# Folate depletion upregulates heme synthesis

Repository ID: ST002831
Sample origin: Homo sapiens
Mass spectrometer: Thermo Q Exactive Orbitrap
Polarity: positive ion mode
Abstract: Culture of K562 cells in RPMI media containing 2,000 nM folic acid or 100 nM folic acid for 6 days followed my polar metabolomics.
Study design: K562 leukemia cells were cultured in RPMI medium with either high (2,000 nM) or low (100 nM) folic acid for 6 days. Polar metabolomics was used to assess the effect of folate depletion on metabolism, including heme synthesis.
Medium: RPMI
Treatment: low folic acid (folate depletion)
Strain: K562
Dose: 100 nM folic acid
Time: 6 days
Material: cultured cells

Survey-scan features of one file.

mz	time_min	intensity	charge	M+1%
310.113	10.82	8.5e5	-	-
133.061	10.82	7.5e5	-	-
134.045	10.82	5.7e5	-	-
273.037	10.82	3.7e5	-	-
220.082	10.82	3.2e5	-	-
339.097	10.82	3.2e5	-	-
390.145	10.82	2.7e5	-	-
112.051	10.82	2.6e5	-	-
705.940	10.82	2.2e5	-	-
106.050	10.82	2.1e5	-	-
185.092	10.82	1.9e5	-	-
209.017	10.82	1.7e5	-	-
617.698	10.82	1.6e5	-	-
261.121	10.82	1.5e5	-	-
261.037	10.82	1.5e5	-	-
266.087	10.82	1.4e5	-	-
238.092	10.82	1.2e5	-	-
301.017	10.82	1.1e5	-	-
233.059	10.82	1.0e5	-	-
447.068	10.86	1.4e6	1	12
324.059	10.86	1.1e6	-	-
303.082	10.86	5.3e5	-	-
391.102	10.86	5.3e5	-	-
219.027	10.86	5.3e5	-	-
336.104	10.86	3.8e5	-	-
345.044	10.86	3.5e5	-	-
289.114	10.86	2.9e5	-	-
179.049	10.86	2.8e5	-	-
394.092	10.86	2.8e5	-	-
360.140	10.86	2.5e5	-	-
281.030	10.86	2.5e5	-	-
195.038	10.86	2.5e5	-	-
386.147	10.86	2.2e5	-	-
399.081	10.86	1.9e5	-	-
262.140	10.86	1.8e5	-	-
169.025	10.86	1.7e5	-	-
302.071	10.86	1.7e5	-	-
342.043	10.86	1.6e5	-	-
300.083	10.86	1.5e5	-	-
231.061	10.86	1.5e5	-	-
110.071	10.86	1.5e5	-	-
232.082	10.86	1.4e5	-	-
389.132	10.86	1.2e5	-	-
437.134	10.86	1.1e5	-	-
279.159	10.86	1.1e5	-	-
710.035	10.90	1.5e6	1	33
198.098	10.90	1.1e6	-	-
330.093	10.90	1.1e6	-	-
276.071	10.90	7.0e5	-	-
205.082	10.90	3.7e5	-	-
260.044	10.90	3.6e5	-	-
706.083	10.90	3.4e5	-	-
708.225	10.90	2.6e5	-	-
274.056	10.90	2.6e5	-	-
319.077	10.90	2.4e5	-	-
619.822	10.90	2.4e5	-	-
230.043	10.90	2.4e5	-	-
410.123	10.90	2.3e5	-	-
618.324	10.90	2.2e5	-	-
247.048	10.90	2.1e5	-	-
619.948	10.90	2.0e5	-	-
380.112	10.90	2.0e5	-	-
618.450	10.90	1.8e5	-	-
298.053	10.90	1.8e5	-	-
219.018	10.90	1.7e5	-	-
306.075	10.90	1.6e5	-	-
255.061	10.90	1.6e5	-	-
258.061	10.90	1.5e5	-	-
286.081	10.90	1.4e5	-	-
346.125	10.90	1.4e5	-	-
294.082	10.90	1.3e5	-	-
256.045	10.90	1.3e5	-	-
227.067	10.90	1.2e5	-	-
194.066	10.90	1.0e5	-	-
264.072	10.90	1.0e5	-	-
348.070	10.93	7.9e5	-	-
627.950	10.93	4.7e5	1	26
333.094	10.93	3.3e5	-	-
423.118	10.93	2.9e5	-	-
618.199	10.93	2.5e5	-	-
337.088	10.93	2.1e5	-	-
183.113	10.93	1.9e5	-	-
271.056	10.93	1.8e5	-	-
269.053	10.97	3.0e5	-	-
620.074	10.97	2.4e5	-	-
620.199	10.97	2.4e5	-	-
794.060	10.97	2.3e5	-	-
816.030	10.97	2.1e5	-	-
551.954	10.97	1.9e5	-	-
708.511	10.97	1.9e5	-	-
257.112	10.97	1.7e5	-	-
171.077	10.97	1.3e5	-	-
571.000	11.00	1.3e6	1	25
136.062	11.00	1.3e6	1	6
186.016	11.00	1.0e6	-	-
309.046	11.00	5.3e5	-	-
428.037	11.00	4.0e5	-	-
547.000	11.00	3.2e5	1	29
545.950	11.00	2.8e5	-	-
359.085	11.00	2.8e5	-	-
219.050	11.00	2.5e5	-	-
293.098	11.00	2.4e5	-	-
88.039	11.00	2.0e5	-	-
230.030	11.00	1.9e5	-	-
153.066	11.00	1.8e5	-	-
251.042	11.00	1.7e5	-	-
153.030	11.00	1.6e5	-	-
502.083	11.00	1.2e5	-	-
344.085	11.00	1.2e5	-	-
284.098	11.00	1.1e5	-	-
314.108	11.04	1.6e6	1	12
171.040	11.04	1.1e6	-	-
422.036	11.04	1.0e6	1	10
584.090	11.04	8.3e5	1	19
260.197	11.04	4.0e5	-	-
737.994	11.04	3.2e5	1	32
303.047	11.04	3.1e5	-	-
125.035	11.04	2.7e5	-	-
97.028	11.04	2.3e5	-	-
338.342	11.04	2.2e5	-	-
304.066	11.04	2.0e5	-	-
419.036	11.04	1.7e5	-	-
155.107	11.04	1.3e5	-	-
397.165	11.04	1.1e5	-	-
753.971	11.04	1.0e5	-	-
481.124	11.08	1.5e6	1	20
827.923	11.08	8.7e5	-	-
621.068	11.08	7.3e5	-	-
195.977	11.08	3.0e5	-	-
201.051	11.08	2.2e5	-	-
358.040	11.08	2.0e5	-	-
589.045	11.08	1.9e5	-	-
567.062	11.08	1.3e5	-	-
393.078	11.11	8.7e5	1	15
309.129	11.11	7.6e5	1	10
269.041	11.11	7.0e5	-	-
226.056	11.11	5.1e5	-	-
310.113	11.11	3.6e5	-	-
421.109	11.11	3.3e5	-	-
178.951	11.11	3.2e5	-	-
366.096	11.11	2.9e5	-	-
707.000	11.11	2.4e5	-	-
291.082	11.11	2.4e5	-	-
376.051	11.11	2.2e5	-	-
710.794	11.11	2.2e5	-	-
246.985	11.11	1.7e5	-	-
608.767	11.11	1.4e5	-	-
261.072	11.11	1.2e5	-	-
372.545	11.15	1.2e6	2	24
710.508	11.15	1.0e6	-	-
621.820	11.15	6.4e5	-	-
305.062	11.15	6.3e5	-	-
301.067	11.15	4.4e5	-	-
621.946	11.15	3.2e5	-	-
354.602	11.15	2.0e5	-	-
622.070	11.15	1.9e5	-	-
207.061	11.15	1.9e5	-	-
509.120	11.15	1.9e5	-	-
314.099	11.15	1.8e5	-	-
527.130	11.15	1.8e5	-	-
993.908	11.15	1.7e5	-	-
398.033	11.15	1.4e5	-	-
205.155	11.15	1.3e5	-	-
329.060	11.15	1.2e5	-	-
713.363	11.15	1.2e5	-	-
78.881	11.15	1.2e5	-	-
831.755	11.15	1.2e5	-	-
177.051	11.18	1.2e6	1	6
828.090	11.18	1.1e6	3	81
709.649	11.18	9.9e5	1	43
744.083	11.18	9.6e5	1	28
123.055	11.18	6.7e5	-	-
827.756	11.18	3.7e5	1	76
172.061	11.18	1.5e5	-	-
116.034	11.18	1.5e5	-	-
828.925	11.18	1.4e5	-	-
252.993	11.18	1.3e5	-	-
831.920	11.18	1.2e5	-	-
828.257	11.22	1.1e6	-	-
828.591	11.22	5.7e5	-	-
993.507	11.22	2.6e5	-	-
993.307	11.22	2.4e5	-	-
149.056	11.22	2.4e5	-	-
993.707	11.22	2.4e5	-	-
452.152	11.22	1.4e5	-	-
214.180	11.22	1.1e5	-	-
538.085	11.22	1.1e5	-	-
712.220	11.26	1.6e6	1	14
343.054	11.26	9.5e5	1	12
631.171	11.26	7.6e5	1	28
711.934	11.26	5.8e5	1	55
110.035	11.26	5.7e5	-	-
408.161	11.26	4.8e5	-	-
158.045	11.26	4.0e5	-	-
261.037	11.26	3.9e5	-	-
149.064	11.26	3.6e5	-	-
199.033	11.26	2.6e5	-	-
457.109	11.26	2.3e5	-	-
713.077	11.26	1.7e5	-	-
316.078	11.26	1.3e5	-	-
